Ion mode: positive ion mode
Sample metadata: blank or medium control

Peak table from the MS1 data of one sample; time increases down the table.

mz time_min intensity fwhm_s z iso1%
114.092 26.74 5.1e5 20 - -
88.051 26.74 2.8e5 32 - -
127.062 26.74 2.6e5 20 - -
125.071 26.74 1.8e5 8 - -
88.076 26.81 5.6e5 8 - -
82.053 26.84 4.4e5 28 - -
112.087 26.90 3.7e5 43 - -
127.062 26.90 2.5e5 14 - -
104.071 26.90 1.6e5 69 - -
125.071 26.97 1.8e5 20 - -
117.066 26.97 1.4e5 72 - -
122.097 27.00 1.9e5 14 - -
141.113 27.07 1.8e5 26 - -
114.092 27.10 5.1e5 20 - -
88.051 27.10 3.2e5 24 - -
97.040 27.14 4.7e5 28 - -
127.062 27.14 2.7e5 26 - -
83.061 27.24 4.0e6 10 1 6
81.045 27.24 1.2e6 20 - -
88.076 27.24 5.6e5 18 - -
122.097 27.27 1.9e5 26 - -
88.113 27.30 1.5e5 40 - -
95.061 27.33 8.4e5 67 - -
141.113 27.33 1.8e5 12 - -
82.053 27.37 4.4e5 28 - -
125.071 27.37 1.8e5 20 - -
81.045 27.40 1.2e6 22 - -
97.040 27.43 4.9e5 14 - -
88.051 27.43 3.2e5 20 - -
117.066 27.43 1.6e5 22 1 5
104.071 27.47 1.9e5 43 - -
127.062 27.56 2.6e5 12 - -
141.113 27.56 1.7e5 26 - -
112.087 27.60 4.2e5 20 - -
130.159 27.69 2.6e6 35 1 9
117.066 27.69 1.4e5 15 - -
88.051 27.73 3.4e5 14 - -
97.040 27.75 4.8e5 18 - -
127.062 27.82 2.5e5 18 - -
112.087 27.86 4.0e5 21 - -
